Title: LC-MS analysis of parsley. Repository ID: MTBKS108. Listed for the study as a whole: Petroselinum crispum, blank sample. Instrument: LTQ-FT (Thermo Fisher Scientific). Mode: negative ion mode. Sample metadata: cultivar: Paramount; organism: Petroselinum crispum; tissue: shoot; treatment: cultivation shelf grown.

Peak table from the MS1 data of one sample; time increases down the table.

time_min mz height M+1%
11.57 382.8414 2.0e5 -
11.57 600.7786 1.7e5 -
11.79 325.1249 3.5e5 -
12.01 195.0509 4.0e5 -
12.01 396.1983 3.6e5 -
12.01 375.1141 2.6e5 -
12.01 416.1404 1.7e5 -
12.05 326.1087 2.9e6 11
12.05 387.1140 4.1e5 14
12.05 277.0325 3.9e5 -
12.05 386.1302 2.9e5 -
12.05 215.0326 2.9e5 -
12.05 146.0457 2.7e5 -
12.10 225.0614 1.1e6 8
12.10 356.1195 1.7e5 -
12.16 328.1245 2.6e6 12
12.16 488.1609 3.8e5 17
12.16 405.1243 1.8e5 -
12.22 279.0482 5.3e5 5
12.22 217.0483 4.2e5 -
12.22 377.1295 3.3e5 -
12.22 399.1271 1.8e5 -
12.29 227.0770 2.3e6 8
12.29 181.0715 9.4e5 -
12.29 409.1556 4.2e5 -
12.29 207.0509 3.9e5 -
12.35 347.1190 1.5e6 11
12.35 389.1297 1.4e6 16
12.35 490.1770 6.9e5 17
12.35 343.1241 2.2e5 -
12.35 441.1013 2.2e5 -
12.40 650.2141 4.2e5 25
12.40 549.1665 4.1e5 -
12.40 345.1034 2.7e5 11
12.40 165.0403 2.4e5 -
12.40 551.1814 2.0e5 -
12.44 244.0673 1.9e6 -
12.44 406.1197 1.6e6 13
12.48 242.0516 8.9e5 6
12.48 910.2877 2.4e5 29
12.48 272.0622 2.3e5 -
12.48 507.0717 2.3e5 -
12.48 601.1364 2.3e5 17
12.48 711.2202 1.8e5 -
12.52 566.1568 4.4e6 20
12.52 669.2089 7.1e5 27
12.52 667.1076 6.3e5 21
12.52 1070.3240 3.8e5 43
12.56 509.1719 3.8e5 20
12.64 376.1092 6.3e5 13
12.64 479.1615 2.4e5 -
12.76 1250.4155 2.8e5 50
12.81 505.0554 5.1e5 -
12.85 507.1561 7.0e5 17
12.85 891.2827 4.3e5 32
12.85 908.2724 3.7e5 -
12.85 719.1981 1.8e5 -
12.89 746.2191 6.5e6 27
12.89 477.1456 1.1e6 15
12.89 1088.3366 5.5e5 -
13.01 404.1041 1.5e7 14
13.01 387.1140 6.0e6 14
13.06 729.2291 1.3e7 28
13.06 683.2249 1.3e6 28
13.06 341.1086 1.3e6 13
13.06 1071.3453 8.4e5 42
13.11 1025.3403 4.7e5 41
13.22 549.1665 1.3e6 22
13.27 891.2815 4.2e5 36
13.27 551.1812 4.0e5 -
13.32 533.1715 1.8e7 22
13.32 875.2877 2.2e6 34
13.32 254.0515 2.8e5 -
13.32 1217.4028 1.7e5 49
13.37 695.2242 1.6e6 27
13.37 1037.3401 4.2e5 40
13.37 781.1984 2.7e5 30
13.37 531.1562 1.7e5 -
13.44 383.1189 2.3e7 16
13.44 191.0560 3.4e6 -
13.44 1105.3056 2.7e5 42
13.44 503.1606 1.9e5 -
13.50 763.1906 6.9e5 33
13.50 421.0749 4.3e5 18
13.50 665.2145 1.8e5 -
13.57 297.0823 1.7e5 -
13.61 521.1719 1.7e6 22
13.61 371.1191 1.3e6 15
13.61 179.0560 4.1e5 -
13.61 751.1897 2.0e5 -
13.61 409.0751 1.7e5 -
13.66 447.1352 2.9e5 -
13.71 415.1088 1.1e6 16
13.71 387.1139 8.5e5 15
13.71 729.2292 2.7e5 -
13.71 341.1085 2.1e5 -
13.76 383.0828 1.8e5 -
13.82 551.1818 5.2e6 -
13.82 209.0666 2.0e6 -
13.82 609.1874 2.5e5 -
13.82 683.2236 1.9e5 -
13.94 309.0459 1.8e6 10
13.94 482.1074 1.0e6 -
13.94 471.1334 6.3e5 -
13.94 267.0354 5.3e5 -
13.94 611.1438 2.8e5 -
13.94 133.0141 2.0e5 -
13.99 559.1504 1.2e6 23
13.99 306.0761 5.6e5 -
14.04 517.1405 5.7e5 21
14.35 379.0513 6.9e5 14
14.35 445.0019 4.6e5 16
14.35 337.0407 1.9e5 11
14.39 407.0460 2.0e6 15
14.39 545.1348 1.6e6 21
14.39 203.0195 9.2e5 7
14.39 787.1166 3.0e5 30
14.39 649.0284 2.2e5 23
14.66 475.1298 8.4e5 18
14.66 503.1611 3.3e5 19
14.92 763.1165 2.5e5 29
14.97 533.1350 6.2e5 20
15.03 421.0018 6.7e5 -
15.03 650.9842 2.4e5 22
15.12 191.0195 1.0e6 6
15.12 383.0460 3.4e5 12
15.12 613.0278 2.6e5 20
15.49 253.0925 1.9e6 10
16.03 475.1296 4.8e5 18
20.14 498.1025 8.4e5 -
20.14 510.1026 2.4e5 -
20.18 191.0195 8.3e5 -
20.18 383.0460 2.7e5 -
20.22 421.0019 1.7e5 -
20.51 283.1031 1.9e5 10
20.85 611.1436 3.4e5 27
21.08 383.1188 8.4e5 15
21.08 723.2546 6.4e5 30
21.22 253.0926 3.8e6 10
21.22 468.1717 2.4e5 21
21.22 336.1297 1.8e5 15
21.33 339.1292 6.8e5 15
21.39 385.1345 3.0e6 15
21.68 473.1510 3.1e5 20
22.12 487.1659 2.6e5 21
22.76 457.1554 4.9e5 19
23.02 415.1453 3.5e5 17
23.02 487.1659 1.7e5 21
23.19 297.1188 3.5e5 12
23.68 415.1452 1.1e6 17
23.68 517.1769 2.8e5 20
23.68 369.1397 2.1e5 14
23.68 785.2922 1.7e5 33
23.73 487.1659 5.1e5 22
24.82 536.1120 2.7e5 24
24.82 415.1453 1.8e5 -
24.86 727.2244 3.3e5 34
24.86 501.1818 2.5e5 21
24.91 385.1345 1.0e7 15
24.91 339.1292 2.4e6 14
24.91 455.1402 1.1e6 18
24.91 725.2708 7.6e5 28
24.91 402.1248 2.4e5 15
25.02 661.1824 4.4e5 27
25.16 635.2397 2.2e5 28
25.44 397.1346 6.2e5 16
26.13 295.1031 6.2e5 12
26.13 536.1121 4.3e5 23
26.28 397.1346 6.9e5 17
26.28 409.1711 2.5e5 19
26.69 267.1082 2.2e6 11
27.26 455.1401 8.1e5 18
27.32 749.2340 2.2e5 34
27.36 587.1818 1.9e5 -
27.47 429.1610 2.8e5 17
27.77 423.0598 3.5e5 16
27.77 753.3017 2.2e5 34
27.83 647.2396 1.3e6 29
27.83 809.2910 9.0e5 36
27.83 455.1403 3.2e5 -
27.87 493.1558 1.7e5 20
28.09 487.1665 3.7e5 20
28.14 399.1502 1.1e7 17
28.14 353.1450 2.4e6 16
28.14 471.1715 1.0e6 23
28.14 753.3015 5.5e5 34
28.14 416.1405 3.7e5 14
28.53 423.0602 2.3e5 18
28.58 677.2506 1.8e5 30
28.63 593.1729 3.9e5 26
28.63 609.2063 2.1e5 28
28.63 674.2519 1.8e5 28
28.67 587.1821 1.5e7 25
28.67 249.0981 8.5e5 11
28.67 293.0879 8.4e5 -
28.67 295.1034 2.5e5 12
28.67 727.2316 2.2e5 32
28.71 339.0933 1.7e5 14
28.80 655.2441 1.8e5 31
29.08 593.1724 2.9e5 29
29.08 609.2047 2.8e5 28
29.08 645.2244 2.3e5 26
29.11 587.1822 6.1e6 24
29.11 653.2294 5.0e5 31
29.11 727.2330 2.3e5 30
29.17 647.2399 1.4e6 28
29.21 657.2608 8.6e5 29
29.21 399.1510 4.4e5 17
29.37 513.1823 2.4e5 21
29.56 409.1711 2.0e6 18
29.56 673.2910 4.6e5 29
29.56 773.3446 3.0e5 38
29.61 309.1188 2.7e5 -
29.61 582.2761 1.8e5 33
29.78 477.1243 8.6e5 23
29.83 741.2451 2.4e5 33
29.83 541.2133 2.1e5 22
29.83 650.2293 1.9e5 31
30.12 341.0909 1.8e5 9
30.18 431.1190 5.1e5 21
30.18 375.1658 3.0e5 18
30.31 433.0986 4.0e5 18
30.43 475.1450 6.2e5 22
30.43 395.1919 1.8e5 20
30.67 412.1539 7.7e5 -
30.67 825.3120 3.4e5 -
30.67 887.3018 3.4e5 40
30.67 843.2744 2.9e5 37
30.67 741.2435 1.9e5 -
30.67 893.2923 1.9e5 42
30.67 457.1918 1.9e5 19
30.67 301.0564 1.8e5 -
30.81 341.1451 6.7e5 14
30.81 433.0981 2.9e5 21
30.87 707.2968 2.0e5 32
30.87 779.3177 1.7e5 34
30.91 411.1505 4.2e6 -
30.91 823.3068 2.8e6 36
31.01 839.3395 3.8e5 39
31.07 473.1872 4.1e5 18
31.13 527.1399 2.0e5 25
31.25 483.1352 3.2e5 20
31.25 447.1137 1.9e5 18
31.48 437.1297 2.0e5 20
32.01 391.1604 2.0e6 20
32.13 705.2595 1.7e5 38
32.19 405.1031 2.0e5 19
32.33 501.1243 3.1e5 22
32.33 393.1774 1.8e5 17
32.40 423.1506 4.8e5 -
32.47 457.1918 1.9e5 21
32.70 731.2605 4.4e5 31
32.73 413.1665 2.0e5 17
32.77 615.2134 7.3e6 26
32.77 263.1136 7.5e5 13
32.77 307.1034 7.4e5 -
32.77 675.2718 6.4e5 30
32.77 784.1492 2.5e5 31
32.77 309.1191 2.5e5 13
32.77 787.3289 1.7e5 38
32.91 655.2823 2.7e5 33
33.04 739.2664 2.1e6 34
33.10 607.2239 1.9e5 29
33.28 477.1612 1.2e6 22
33.28 431.1555 8.4e5 21
33.34 345.1188 3.5e5 16
33.65 425.1660 1.9e5 18
33.70 449.1660 7.7e5 20
33.70 527.2341 6.3e5 24
33.70 899.3395 2.3e5 41
33.81 895.3069 2.4e5 43
33.94 445.1346 2.4e6 21
33.94 1057.3019 3.1e5 55
34.01 611.1611 1.5e6 30
34.07 653.2287 6.6e5 30
34.07 501.1825 2.4e5 27
34.07 519.1358 2.0e5 26
34.12 891.2758 1.1e6 42
34.12 903.2751 3.3e5 -
34.12 503.1409 3.2e5 27
34.18 813.3014 5.4e6 37
34.18 881.3287 2.6e5 51
34.24 803.3542 3.4e5 39
34.24 481.1916 2.3e5 26
34.28 413.1660 9.3e6 19
34.28 367.1607 2.1e6 17
34.28 817.3328 6.0e5 38
34.28 781.3344 5.4e5 35
34.34 430.1560 3.4e5 15
34.34 393.1764 2.7e5 19
34.34 887.3013 2.2e5 -
34.39 675.2676 5.0e5 32
34.45 281.1241 1.8e5 -
34.50 667.2446 3.9e5 31
34.68 299.0770 1.0e6 14
34.68 599.1613 9.4e5 29
34.68 607.1856 2.2e5 25
34.83 323.1345 1.2e6 15
34.83 623.2188 1.2e6 29
34.83 647.2766 6.4e5 29
34.88 417.1035 2.2e6 18
34.88 741.2448 4.5e5 32
34.88 717.1867 3.4e5 31
34.88 835.2143 3.2e5 40
34.93 687.2834 2.7e5 36
34.93 711.3407 1.9e5 33
34.97 433.2076 6.4e5 22
35.30 433.1348 3.6e5 20
35.36 595.1666 2.9e5 28
35.51 293.1240 3.6e5 13
35.56 425.1660 1.8e6 18
35.56 673.2909 4.3e5 33
35.56 379.1607 4.2e5 16
35.56 455.1765 3.1e5 19
35.62 863.3768 2.4e5 40
35.79 529.2495 3.4e5 21
35.94 457.1347 5.8e5 22
36.01 651.1923 2.9e6 33
36.01 325.0928 1.3e6 -
36.01 371.0980 1.2e6 17
36.01 977.2914 3.4e5 48
36.01 785.2907 3.1e5 37
36.01 505.1912 2.9e5 24
36.01 783.2340 2.8e5 42
36.07 941.3505 3.2e5 45
36.07 647.2189 3.1e5 33
36.07 751.2652 3.1e5 35
36.14 809.3074 1.7e6 40
36.14 705.2600 3.3e5 30
36.20 483.2078 2.8e6 23
36.20 609.1457 6.0e5 27
36.20 713.2344 4.8e5 34
36.20 935.2455 3.5e5 44
36.20 1093.3602 2.0e5 62
36.20 619.2244 1.9e5 31
36.27 967.4226 6.9e5 49
36.27 871.3385 4.6e5 41
36.27 981.3675 3.3e5 -
36.34 433.2078 3.5e5 18
36.34 433.1350 3.3e5 20
36.34 387.1294 1.8e5 -
36.52 485.1778 3.7e5 27
36.52 531.1813 2.8e5 25
36.63 685.1614 1.4e6 34
36.63 639.1562 6.2e5 28
36.63 373.1500 6.0e5 19
36.63 425.1663 2.1e5 18
36.74 431.1555 2.7e5 22
36.80 353.0875 2.8e5 18
36.80 577.1768 2.3e5 29
36.80 531.1714 1.7e5 -
36.86 593.1501 3.2e6 29
36.93 379.1607 1.8e5 17
36.93 457.1922 1.8e5 19
36.99 785.1911 3.3e5 42
36.99 471.1504 3.3e5 21
37.05 507.2075 1.4e6 24
37.05 461.2024 1.8e5 27
37.11 755.2407 3.7e5 -
37.23 837.3391 3.0e5 45
37.23 909.3617 1.7e5 38
37.28 447.1502 8.8e6 22
37.28 401.1450 2.1e6 18
37.28 849.3005 9.1e5 43
37.28 817.3121 3.3e5 42
37.28 763.2467 3.0e5 38
37.28 464.1404 2.7e5 26
37.28 747.2347 2.6e5 34
37.28 535.1666 1.8e5 24
37.34 565.2498 5.3e5 27
37.34 877.2951 2.9e5 40
37.39 737.2881 2.8e5 33
37.44 727.2447 8.3e5 40
37.49 475.1456 2.3e5 26
37.55 354.1014 2.3e5 21
37.55 335.1345 1.8e5 22
37.62 563.2343 9.8e5 27
37.62 509.2236 8.9e5 24
37.62 459.1501 2.3e5 27
37.62 517.2288 1.7e5 27
37.69 695.1456 2.9e6 33
37.69 843.3286 2.0e5 43
37.75 485.2235 1.1e6 22
37.75 765.3184 3.2e5 36
37.75 1135.3716 2.5e5 -
37.75 1021.2455 2.4e5 51
37.81 325.0928 6.7e5 18
37.81 439.1823 4.9e5 18
37.81 437.1664 2.9e5 17
37.81 719.2764 2.0e5 33
37.94 375.1658 3.0e5 18
38.15 725.1557 6.6e6 34
38.15 583.2026 1.1e6 32
38.15 681.1669 2.9e5 33
38.15 511.2390 2.8e5 25
38.15 519.1140 1.8e5 -
38.15 1451.3191 1.7e5 -
38.15 725.6592 1.7e5 -
38.22 1165.3798 3.2e5 65
38.22 363.1660 1.7e5 17
